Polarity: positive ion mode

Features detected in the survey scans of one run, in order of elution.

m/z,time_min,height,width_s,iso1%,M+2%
726.675,16.31,1.2e1,6,-,-
585.599,16.31,1.0e1,7,-,-
652.653,16.32,3.7e1,4,-,-
492.447,16.32,1.5e1,3,-,-
662.645,16.33,4.7e1,4,-,-
610.621,16.33,4.3e1,7,-,-
588.543,16.33,4.1e1,11,-,-
577.543,16.33,3.4e1,7,-,-
494.460,16.33,2.4e1,4,-,-
549.524,16.33,2.2e1,4,-,-
113.018,16.33,1.4e1,4,-,-
591.556,16.34,3.8e1,18,-,-
680.690,16.34,3.0e1,6,-,-
556.573,16.34,3.0e1,4,-,-
541.554,16.34,1.9e1,6,-,-
509.487,16.34,1.7e1,6,-,-
689.512,16.34,1.4e1,6,-,-
631.590,16.35,3.0e1,8,-,-
658.623,16.35,2.7e1,11,-,-
663.659,16.35,2.4e1,6,-,-
629.567,16.35,2.1e1,3,-,-
665.435,16.35,1.9e1,4,-,-
102.126,16.35,2.1e1,7,-,-
599.524,16.35,2.0e1,4,-,-
509.473,16.35,2.0e1,10,-,-
443.328,16.35,2.0e1,3,-,-
691.499,16.35,9.1e0,2,-,-
607.586,16.36,3.8e1,8,-,-
524.505,16.36,3.8e1,9,-,-
565.539,16.36,3.6e1,3,-,-
601.527,16.36,3.4e1,9,-,-
674.633,16.36,2.7e1,4,-,-
658.508,16.36,1.7e1,6,-,-
149.020,16.36,1.4e1,4,-,-
602.554,16.37,5.0e1,20,-,-
636.632,16.37,4.6e1,3,-,-
619.587,16.37,3.3e1,5,-,-
548.507,16.38,3.7e1,9,-,-
537.511,16.38,3.1e1,6,-,-
698.633,16.38,2.5e1,6,-,-
720.731,16.38,1.4e1,5,-,-
105.953,16.38,1.2e1,4,-,-
540.542,16.39,3.8e1,4,-,-
621.609,16.39,3.1e1,5,-,-
679.444,16.39,2.5e1,4,-,-
651.656,16.39,2.1e1,5,-,-
735.507,16.39,6.1e0,3,-,-
664.675,16.40,3.9e1,4,-,-
638.644,16.40,3.7e1,8,-,-
609.605,16.40,3.2e1,4,-,-
523.494,16.40,2.7e1,6,-,-
485.366,16.40,2.5e1,9,-,-
637.650,16.40,2.5e1,6,-,-
670.606,16.40,2.4e1,7,-,-
493.433,16.40,1.4e1,6,-,-
393.305,16.40,1.4e1,7,-,-
596.602,16.40,4.8e1,21,-,-
648.633,16.40,4.2e1,6,-,-
540.535,16.40,4.1e1,6,-,-
587.511,16.40,3.9e1,6,-,-
881.614,16.40,2.3e1,3,-,-
642.622,16.40,2.0e1,5,-,-
415.306,16.40,1.8e1,5,-,-
581.573,16.41,3.7e1,6,-,-
520.475,16.41,2.6e1,4,-,-
498.507,16.41,2.4e1,5,-,-
497.474,16.41,1.6e1,5,-,-
438.390,16.41,1.2e1,4,-,-
605.573,16.42,3.4e1,3,-,-
674.648,16.42,3.4e1,11,-,-
170.098,16.42,1.7e1,9,-,-
124.086,16.42,1.3e1,13,-,-
754.714,16.42,1.1e1,4,-,-
650.642,16.43,4.5e1,4,-,-
646.616,16.43,4.4e1,22,-,-
644.604,16.43,4.0e1,7,-,-
480.459,16.43,1.1e1,4,-,-
497.487,16.43,1.0e1,6,-,-
357.259,16.44,3.8e1,10,-,-
549.506,16.44,2.5e1,3,-,-
628.573,16.45,3.2e1,4,-,-
571.481,16.45,3.0e1,5,-,-
112.084,16.45,2.0e1,9,-,-
612.646,16.45,1.9e1,4,-,-
719.508,16.45,1.5e1,5,-,-
634.627,16.46,5.0e1,4,-,-
604.567,16.46,4.9e1,4,-,-
553.554,16.46,3.8e1,3,-,-
579.552,16.46,3.4e1,4,-,-
524.515,16.46,3.2e1,5,-,-
443.336,16.46,2.9e1,8,-,-
143.961,16.46,2.8e1,7,-,-
560.498,16.46,2.7e1,6,-,-
217.111,16.46,2.6e1,8,-,-
706.706,16.46,2.2e1,4,-,-
429.309,16.46,2.1e1,4,-,-
355.284,16.46,1.6e1,5,-,-
611.499,16.46,1.5e1,10,-,-
630.586,16.47,4.7e1,24,-,-
438.380,16.47,1.8e1,4,-,-
698.634,16.47,1.6e1,4,-,-
136.023,16.47,1.6e1,5,-,-
702.525,16.47,1.6e1,7,-,-
481.435,16.47,9.1e0,4,-,-
719.690,16.47,9.1e0,4,-,-
568.568,16.48,5.1e1,13,-,-
538.529,16.48,4.9e1,10,-,-
401.286,16.48,3.3e1,14,-,-
793.553,16.48,2.7e1,4,-,-
506.470,16.48,1.8e1,8,-,-
679.456,16.48,1.6e1,5,-,-
493.449,16.48,1.6e1,6,-,-
555.564,16.48,1.5e1,3,-,-
927.242,16.48,1.4e1,3,-,-
112.015,16.49,4.5e1,7,-,-
616.573,16.49,3.9e1,17,-,-
563.526,16.49,3.2e1,12,-,-
602.565,16.49,3.0e1,5,-,-
102.129,16.49,2.6e1,7,-,-
129.988,16.49,1.3e1,8,-,-
515.512,16.49,7.1e0,4,-,-
591.552,16.50,4.2e1,8,-,-
649.631,16.50,3.0e1,8,-,-
694.711,16.50,2.0e1,7,-,-
543.455,16.50,1.9e1,2,-,-
511.494,16.50,1.7e1,4,-,-
571.472,16.50,1.6e1,4,-,-
579.563,16.51,3.3e1,10,-,-
572.513,16.51,2.9e1,7,-,-
547.488,16.51,2.0e1,6,-,-
583.582,16.51,1.9e1,6,-,-
140.993,16.51,1.5e1,6,-,-
564.539,16.51,5.0e1,3,-,-
562.525,16.51,4.8e1,8,-,-
763.509,16.51,2.7e1,8,-,-
696.634,16.51,2.4e1,4,-,-
672.652,16.51,2.2e1,5,-,-
371.271,16.51,2.0e1,5,-,-
706.723,16.51,1.8e1,4,-,-
744.564,16.51,1.8e1,4,-,-
506.456,16.51,1.6e1,4,-,-
693.689,16.51,1.5e1,7,-,-
764.524,16.51,1.3e1,5,-,-
384.347,16.51,1.2e1,5,-,-
517.364,16.51,8.7e0,3,-,-
636.637,16.52,4.7e1,14,58,-
146.983,16.52,4.1e1,20,-,-
574.527,16.52,3.1e1,7,-,-
489.344,16.52,2.1e1,4,-,-
714.684,16.52,1.8e1,4,-,-
642.566,16.53,3.1e1,3,-,-
520.478,16.53,2.8e1,5,-,-
573.495,16.53,2.7e1,3,-,-
706.507,16.53,2.1e1,4,-,-
533.460,16.53,2.0e1,5,-,-
557.455,16.53,1.8e1,5,-,-
707.470,16.53,1.5e1,3,-,-
182.189,16.54,4.6e1,15,-,-
512.515,16.54,2.2e1,4,-,-
595.590,16.55,3.4e1,5,-,-
577.538,16.55,3.1e1,5,-,-
522.489,16.55,3.0e1,3,-,-
705.514,16.55,2.9e1,4,-,-
589.531,16.55,2.9e1,9,-,-
586.521,16.55,2.8e1,8,-,-
399.304,16.55,2.5e1,2,-,-
689.519,16.55,2.2e1,7,-,-
105.956,16.55,1.6e1,11,-,-
243.885,16.55,1.6e1,2,-,-
632.601,16.56,4.9e1,17,-,-
534.487,16.56,2.9e1,10,-,-
487.352,16.56,2.2e1,4,-,-
675.652,16.56,1.7e1,4,-,-
619.592,16.57,3.3e1,6,-,-
523.494,16.57,2.1e1,5,-,-
509.478,16.57,1.6e1,5,-,-
708.489,16.57,1.5e1,5,-,-
634.627,16.57,4.8e1,6,-,-
597.608,16.57,2.7e1,10,-,-
692.705,16.57,2.0e1,4,-,-
480.443,16.57,1.5e1,7,-,-
124.086,16.57,1.1e1,6,-,-
610.620,16.58,4.3e1,9,-,-
182.188,16.58,4.1e1,3,-,-
690.687,16.58,2.3e1,6,-,-
604.576,16.59,5.1e1,10,-,-
638.649,16.59,4.2e1,7,-,-
548.519,16.59,3.4e1,5,-,-
624.640,16.60,4.3e1,6,-,-
536.499,16.60,3.5e1,3,-,-
551.529,16.60,3.3e1,4,-,-
676.661,16.60,3.3e1,8,-,-
593.563,16.60,3.1e1,6,-,-
508.477,16.60,2.7e1,7,-,-
691.502,16.60,2.4e1,5,-,-
487.373,16.60,2.0e1,3,-,-
576.538,16.61,4.7e1,15,-,-
665.664,16.61,2.4e1,4,-,-
715.194,16.61,1.0e1,4,-,-
473.345,16.62,2.8e1,4,-,-
